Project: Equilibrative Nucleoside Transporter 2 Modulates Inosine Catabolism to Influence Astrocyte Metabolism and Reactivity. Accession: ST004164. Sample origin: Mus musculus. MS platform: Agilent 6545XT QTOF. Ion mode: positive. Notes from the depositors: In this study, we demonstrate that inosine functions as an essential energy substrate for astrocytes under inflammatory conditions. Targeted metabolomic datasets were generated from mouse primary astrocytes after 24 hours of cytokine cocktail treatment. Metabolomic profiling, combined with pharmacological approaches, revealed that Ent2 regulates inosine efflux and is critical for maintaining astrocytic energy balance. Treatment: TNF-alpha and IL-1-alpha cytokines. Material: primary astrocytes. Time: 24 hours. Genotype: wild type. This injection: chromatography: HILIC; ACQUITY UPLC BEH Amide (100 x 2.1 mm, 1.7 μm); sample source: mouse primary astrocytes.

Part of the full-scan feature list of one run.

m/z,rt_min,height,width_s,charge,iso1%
125.071,4.91,4.5e2,48,-,-
103.086,4.92,3.1e2,10,-,-
101.060,4.92,2.9e2,3,-,-
162.899,4.93,6.3e2,25,-,-
198.112,4.93,6.0e2,12,-,-
96.080,4.94,1.1e3,95,-,-
471.103,4.94,4.3e2,2,-,-
288.289,4.94,2.8e2,7,-,-
104.071,4.94,4.5e2,19,-,-
246.181,4.94,2.7e2,4,-,-
184.180,4.95,3.6e2,4,-,-
322.831,4.96,5.3e2,20,-,-
404.776,4.96,4.7e2,23,-,-
560.078,4.96,4.0e2,3,-,-
266.865,4.99,4.1e2,25,-,-
90.110,4.99,3.4e2,12,-,-
105.954,4.99,2.9e2,4,-,-
354.778,4.99,2.7e2,3,-,-
183.101,5.00,2.7e2,4,-,-
468.093,5.01,7.0e2,3,-,-
107.086,5.01,3.0e2,8,-,-
239.222,5.01,2.7e2,2,-,-
426.047,5.02,7.5e2,3,-,-
408.007,5.02,3.7e2,3,-,-
139.095,5.02,3.1e2,6,-,-
119.087,5.02,3.1e2,6,-,-
370.051,5.03,5.4e2,3,-,-
386.024,5.03,5.2e2,3,-,-
217.229,5.04,2.9e2,9,-,-
388.803,5.04,2.6e2,3,-,-
152.070,5.05,5.4e2,32,-,-
109.064,5.07,4.0e2,4,-,-
338.065,5.08,4.2e2,2,-,-
143.117,5.08,4.1e2,35,-,-
128.953,5.09,4.3e2,16,-,-
124.076,5.09,3.5e2,8,-,-
705.980,5.09,4.6e2,2,-,-
320.217,5.09,4.2e2,6,-,-
85.065,5.09,2.5e2,4,-,-
121.101,5.10,5.4e2,61,-,-
652.051,5.10,5.1e2,3,-,-
91.054,5.10,4.7e2,31,-,-
139.075,5.10,4.6e2,55,-,-
429.239,5.10,4.5e2,45,-,-
322.259,5.10,3.1e2,6,-,-
668.024,5.11,9.6e2,4,-,-
683.998,5.11,6.4e2,4,-,-
402.096,5.11,4.2e2,2,-,-
182.081,5.11,3.7e2,3,-,-
119.087,5.11,3.4e2,7,-,-
375.098,5.12,8.8e2,4,-,-
109.076,5.12,5.7e2,75,-,-
128.070,5.12,4.5e2,21,-,-
446.134,5.12,3.4e2,2,-,-
359.123,5.12,2.8e2,3,-,-
183.103,5.12,2.8e2,5,-,-
258.110,5.13,8.5e2,2,-,-
104.071,5.13,7.6e2,6,-,-
123.055,5.13,6.9e2,5,-,-
113.060,5.13,5.3e2,37,-,-
437.302,5.13,5.2e2,57,-,-
169.086,5.13,4.6e2,45,-,-
155.070,5.13,4.4e2,23,-,-
465.333,5.13,3.7e2,14,-,-
102.055,5.13,3.6e2,9,-,-
122.081,5.14,1.1e3,6,-,-
196.868,5.14,8.1e2,4,-,-
138.066,5.14,7.1e2,59,-,-
109.101,5.14,5.2e2,24,-,-
116.071,5.14,4.7e2,2,-,-
156.077,5.14,4.5e2,14,-,-
463.317,5.14,4.5e2,73,-,-
153.091,5.14,4.1e2,10,-,-
95.060,5.14,3.9e2,15,-,-
112.076,5.14,3.6e2,18,-,-
212.841,5.14,7.2e2,4,-,-
180.895,5.14,5.1e2,3,-,-
157.169,5.14,3.6e2,12,-,-
159.168,5.15,1.1e3,16,-,-
111.044,5.15,3.8e2,11,-,-
105.954,5.15,3.5e2,7,-,-
184.180,5.16,2.6e2,4,-,-
335.073,5.17,4.8e2,2,-,-
121.040,5.17,3.5e2,4,-,-
169.133,5.17,3.2e2,3,-,-
103.955,5.18,6.4e2,26,-,-
162.899,5.18,3.7e2,4,-,-
186.197,5.18,3.1e2,5,-,-
139.094,5.18,3.0e2,5,-,-
266.864,5.19,3.7e2,3,-,-
322.831,5.19,3.7e2,4,-,-
75.092,5.19,3.5e2,5,-,-
142.122,5.19,2.4e2,3,-,-
282.839,5.19,3.8e2,5,-,-
298.813,5.19,3.3e2,3,-,-
213.207,5.20,3.9e2,14,-,-
251.982,5.20,3.5e2,36,-,-
180.102,5.20,2.7e2,6,-,-
261.174,5.21,3.5e2,10,-,-
237.195,5.21,3.0e2,3,-,-
113.115,5.22,5.8e2,15,-,-
453.073,5.22,4.9e2,2,-,-
549.050,5.22,4.0e2,2,-,-
101.060,5.22,4.0e2,25,-,-
128.953,5.22,3.7e2,4,-,-
527.068,5.23,9.4e2,4,-,-
107.086,5.23,4.3e2,19,-,-
325.043,5.24,6.5e2,2,-,-
116.071,5.24,3.6e2,3,-,-
100.076,5.24,3.2e2,8,-,-
250.987,5.24,2.7e2,4,-,-
375.098,5.25,1.2e3,10,-,-
127.075,5.25,4.0e2,28,-,-
184.073,5.26,8.3e2,5,-,-
446.134,5.26,5.8e2,5,-,-
182.081,5.26,4.2e2,10,-,-
154.059,5.26,3.8e2,3,-,-
425.362,5.26,3.4e2,13,-,-
111.044,5.26,2.4e2,2,-,-
461.033,5.27,9.3e2,3,-,-
234.025,5.27,8.9e2,3,-,-
634.112,5.27,8.0e2,2,-,-
194.033,5.27,7.4e2,3,-,-
656.093,5.27,6.4e2,2,-,-
227.124,5.27,4.5e2,2,-,-
348.070,5.27,4.3e2,4,-,-
154.086,5.27,3.8e2,9,-,-
95.060,5.27,3.2e2,11,-,-
183.102,5.28,2.7e2,4,-,-
564.081,5.29,1.0e3,2,-,-
548.108,5.29,9.8e2,3,-,-
359.123,5.29,4.7e2,11,-,-
402.097,5.29,3.5e2,7,-,-
269.944,5.29,2.9e2,2,-,-
282.100,5.29,1.1e3,11,-,-
298.096,5.29,9.7e2,4,-,-
102.055,5.29,6.3e2,11,-,-
196.877,5.29,5.2e2,4,-,-
253.970,5.29,4.8e2,4,-,-
111.080,5.31,5.2e2,27,-,-
85.065,5.31,2.9e2,4,-,-
427.377,5.32,3.8e2,40,-,-
324.059,5.33,1.2e3,3,-,-
144.927,5.33,8.6e2,6,-,-
153.091,5.33,4.2e2,10,-,-
447.066,5.34,9.1e2,3,-,-
59.060,5.34,8.5e2,40,-,-
346.041,5.34,6.4e2,3,-,-
362.015,5.34,5.0e2,3,-,-
349.053,5.35,1.1e3,3,-,-
97.028,5.35,8.7e2,4,-,-
424.965,5.35,5.8e2,4,-,-
393.017,5.35,5.5e2,3,-,-
103.086,5.36,5.4e2,26,-,-
430.972,5.36,5.3e2,3,-,-
446.947,5.36,4.9e2,3,-,-
123.055,5.36,3.3e2,7,-,-
108.080,5.38,4.5e2,38,-,-
100.076,5.39,3.7e2,2,-,-
201.102,5.39,8.0e2,54,-,-
124.086,5.39,4.4e2,21,-,-
116.071,5.39,4.3e2,5,-,-
139.050,5.40,5.5e2,19,-,-
115.076,5.40,4.2e2,32,-,-
109.064,5.40,3.9e2,5,-,-
111.044,5.40,3.6e2,2,-,-
174.896,5.41,8.9e2,8,-,-
278.880,5.41,5.9e2,2,-,-
294.854,5.41,5.7e2,2,-,-
121.039,5.41,2.7e2,4,-,-
250.987,5.42,4.5e2,17,-,-
391.284,5.42,3.2e2,3,-,-
158.921,5.43,7.5e2,7,-,-
256.898,5.44,2.8e2,4,-,-
454.814,5.44,4.1e2,5,-,-
302.923,5.44,3.7e2,3,-,-
416.859,5.45,1.0e3,5,-,-
116.010,5.45,5.3e2,3,-,-
540.832,5.45,3.5e2,6,-,-
280.963,5.46,8.0e2,6,-,-
400.900,5.46,6.9e2,5,-,-
196.962,5.46,3.3e2,2,-,-
356.075,5.47,8.4e2,2,-,-
450.017,5.48,8.1e2,3,-,-
136.062,5.49,1.2e3,6,-,-
465.991,5.49,6.6e2,4,-,-
302.945,5.49,3.3e2,6,-,-
137.097,5.50,3.3e2,4,-,-
278.880,5.51,3.2e2,2,-,-
100.076,5.51,2.5e2,3,-,-
324.059,5.53,2.8e2,3,-,-
165.054,5.54,3.6e2,6,-,-
283.966,5.54,2.7e2,5,-,-
179.981,5.56,7.9e2,4,-,-
305.027,5.56,6.8e2,3,-,-
120.966,5.56,5.8e2,11,-,-
283.045,5.56,5.2e2,3,-,-
425.362,5.56,4.5e2,20,-,-
185.990,5.57,4.8e2,5,-,-
139.050,5.57,4.6e2,12,-,-
109.064,5.57,4.5e2,10,-,-
299.940,5.57,4.5e2,6,-,-
217.938,5.58,3.9e2,6,-,-
201.963,5.59,1.1e3,6,-,-
85.065,5.59,3.3e2,6,-,-
111.080,5.59,6.3e2,15,-,-
152.070,5.59,4.1e2,11,-,-
124.076,5.59,4.0e2,6,-,-
72.081,5.59,3.2e2,4,-,-
113.060,5.61,4.9e2,14,-,-
169.085,5.61,4.3e2,14,-,-
107.086,5.61,4.0e2,11,-,-
125.071,5.61,4.0e2,9,-,-
125.095,5.61,3.0e2,5,-,-
211.038,5.62,6.8e2,3,-,-
278.880,5.62,6.3e2,8,-,-
322.069,5.62,5.3e2,2,-,-
378.036,5.62,5.2e2,2,-,-
362.062,5.62,5.1e2,3,-,-
130.050,5.62,4.5e2,6,-,-
112.076,5.62,4.4e2,8,-,-
84.045,5.63,5.4e2,12,-,-
346.127,5.63,4.5e2,3,-,-
251.982,5.64,5.4e2,26,-,-
79.054,5.64,5.0e2,83,-,-
155.070,5.64,4.1e2,11,-,-
111.044,5.64,3.5e2,10,-,-
142.948,5.65,7.3e2,8,-,-
427.377,5.65,4.2e2,14,-,-
129.102,5.65,3.6e2,11,-,-
196.877,5.65,3.5e2,5,-,-
153.091,5.66,3.9e2,14,-,-
132.076,5.66,3.2e2,3,-,-
414.812,5.66,3.0e2,3,-,-
122.081,5.67,5.4e2,8,-,-
294.854,5.67,4.5e2,6,-,-
128.070,5.67,3.7e2,12,-,-
123.055,5.67,3.3e2,7,-,-
99.044,5.68,6.2e2,13,-,-
137.096,5.68,4.3e2,8,-,-
100.076,5.68,3.6e2,7,-,-
180.904,5.68,3.5e2,6,-,-
291.129,5.69,6.7e2,3,-,-
127.075,5.69,3.8e2,13,-,-
437.096,5.69,3.2e2,5,-,-
103.086,5.69,3.1e2,9,-,-
154.086,5.69,3.1e2,7,-,-
104.071,5.69,3.8e2,9,-,-
750.148,5.70,7.4e2,2,-,-
766.121,5.70,5.7e2,2,-,-
101.060,5.70,3.6e2,12,-,-
153.138,5.70,3.2e2,4,-,-
55.054,5.71,3.4e2,5,-,-
342.017,5.74,1.2e3,6,-,-
244.039,5.74,8.4e2,7,-,-
326.013,5.74,8.3e2,8,-,-
405.095,5.74,5.1e2,4,-,-
357.962,5.74,3.7e2,5,-,-
366.053,5.74,1.2e3,5,-,-
56.050,5.74,6.1e2,7,-,-
451.141,5.74,5.6e2,4,-,-
382.074,5.74,3.2e2,7,-,-
389.120,5.75,1.1e3,5,-,-
341.988,5.75,1.1e3,6,-,-
102.091,5.75,3.7e2,9,-,-
469.152,5.75,3.5e2,2,-,-
162.955,5.76,3.2e2,4,-,-
304.097,5.77,1.1e3,7,-,-
408.071,5.77,4.0e2,5,-,-
60.081,5.77,3.1e2,4,-,-
158.951,5.78,7.0e2,7,-,-
112.076,5.80,3.9e2,4,-,-
437.097,5.81,3.5e2,4,-,-
95.060,5.81,2.7e2,2,-,-
180.904,5.82,5.0e2,5,-,-
165.054,5.82,3.1e2,4,-,-
198.196,5.82,3.1e2,6,-,-
111.055,5.83,3.0e2,3,-,-
158.921,5.84,4.0e2,4,-,-
112.112,5.84,3.2e2,6,-,-
196.877,5.84,5.2e2,4,-,-
111.080,5.84,5.1e2,7,-,-
174.896,5.84,4.3e2,5,-,-
108.080,5.84,3.2e2,3,-,-
146.165,5.84,3.0e2,4,-,-
251.982,5.85,3.3e2,7,-,-
111.044,5.86,3.9e2,8,-,-
143.154,5.86,3.5e2,3,-,-
123.055,5.86,3.3e2,8,-,-
250.987,5.86,2.9e2,5,-,-
338.076,5.87,1.2e3,5,-,-
726.151,5.87,9.5e2,3,-,-
743.085,5.87,3.6e2,3,3,123
1014.994,5.89,1.1e3,3,-,-
583.912,5.89,5.1e2,8,-,-
427.377,5.89,4.2e2,91,-,-
137.097,5.89,3.9e2,9,-,-
1052.949,5.89,3.2e2,2,-,-
1036.975,5.89,5.9e2,3,-,-
115.076,5.89,5.1e2,51,-,-
337.141,5.89,4.5e2,8,-,-
551.965,5.90,1.0e3,7,-,-
182.081,5.90,6.4e2,9,-,-
408.178,5.90,3.8e2,4,-,-
665.912,5.90,3.4e2,4,-,-
649.938,5.90,2.4e2,5,-,-
55.054,5.91,3.5e2,8,-,-
124.086,5.91,3.2e2,10,-,-
108.080,5.93,3.8e2,15,-,-
258.110,5.94,8.6e2,9,-,-
712.188,5.94,6.0e2,2,-,-
589.920,5.94,3.3e2,5,-,-
121.064,5.94,2.9e2,5,-,-
112.077,5.94,2.7e2,4,-,-
119.087,5.94,4.5e2,7,-,-
85.065,5.94,3.4e2,11,-,-
183.102,5.94,3.0e2,4,-,-
360.032,5.95,8.7e2,3,-,-
344.058,5.95,7.5e2,3,-,-
109.051,5.95,5.5e2,11,-,-
322.077,5.95,4.3e2,2,-,-
130.050,5.95,3.0e2,2,-,-
142.122,5.95,2.8e2,5,-,-
121.040,5.96,4.1e2,7,-,-
79.054,5.97,4.8e2,77,-,-
125.060,5.97,3.6e2,3,-,-
88.039,5.97,2.9e2,3,-,-
359.123,5.97,2.6e2,3,-,-
139.094,5.97,2.5e2,3,-,-
125.096,5.99,4.3e2,5,-,-
437.302,5.99,2.8e2,2,-,-
196.877,6.00,5.2e2,14,-,-
95.060,6.00,4.2e2,6,-,-
180.904,6.03,5.9e2,14,-,-
142.948,6.03,5.0e2,15,-,-
122.096,6.03,4.8e2,24,-,-
114.103,6.04,4.7e2,8,-,-
121.064,6.04,3.5e2,9,-,-
124.076,6.05,5.4e2,27,-,-
98.060,6.05,4.3e2,11,-,-
137.097,6.05,3.8e2,5,-,-
444.030,6.06,8.8e2,4,-,-
94.065,6.06,3.3e2,6,-,-
115.087,6.06,3.0e2,3,-,-
200.094,6.07,8.2e2,14,-,-
438.115,6.07,5.3e2,2,-,-
112.088,6.07,3.8e2,7,-,-
132.077,6.07,3.4e2,4,-,-
463.316,6.07,3.2e2,11,-,-
466.012,6.07,2.9e2,3,-,-
157.169,6.07,2.9e2,4,-,-
437.302,6.07,2.8e2,5,-,-
111.044,6.08,4.0e2,12,-,-
123.117,6.08,3.6e2,19,-,-
105.954,6.08,2.6e2,6,-,-
70.065,6.09,7.7e2,10,-,-
144.927,6.09,3.9e2,11,-,-
183.102,6.09,3.0e2,5,-,-
482.270,6.10,8.5e2,7,-,-
734.864,6.10,5.8e2,2,2,50
98.976,6.10,5.2e2,4,-,-
645.129,6.10,4.4e2,2,-,-
735.115,6.10,4.2e2,2,-,-
160.901,6.11,5.2e2,13,-,-
124.086,6.11,3.5e2,23,-,-
128.953,6.11,2.7e2,6,-,-
164.929,6.12,5.3e2,14,-,-
429.240,6.12,2.8e2,9,-,-
202.105,6.12,2.4e2,3,-,-
95.060,6.14,3.5e2,4,-,-
522.930,6.15,9.6e2,3,-,-
544.912,6.15,7.3e2,3,-,-
251.982,6.15,4.1e2,16,-,-
119.088,6.15,3.6e2,7,-,-
528.938,6.16,5.4e2,3,-,-
111.080,6.17,6.9e2,25,-,-
139.075,6.17,4.8e2,175,-,-
556.136,6.18,6.9e2,2,-,-
250.987,6.18,3.9e2,16,-,-
189.134,6.18,1.1e3,12,-,-
128.070,6.18,6.7e2,14,-,-
107.086,6.18,4.4e2,104,-,-
114.066,6.19,4.1e2,2,-,-
140.126,6.19,3.9e2,18,-,-
155.108,6.19,2.8e2,5,-,-
170.118,6.19,2.7e2,3,-,-
744.080,6.20,7.7e2,4,-,-
935.970,6.20,7.3e2,3,2,105
337.141,6.20,4.5e2,12,-,-
123.055,6.20,4.2e2,33,-,-
408.177,6.20,3.5e2,4,-,-
139.095,6.20,2.9e2,4,-,-
673.095,6.21,1.0e3,6,-,-
84.045,6.21,1.0e3,7,-,-
130.050,6.21,8.3e2,5,-,-
484.115,6.21,7.0e2,4,-,-
669.076,6.21,6.3e2,3,-,-
695.076,6.21,4.3e2,4,-,-
308.089,6.21,4.1e2,4,-,-
307.082,6.22,1.0e3,4,-,-
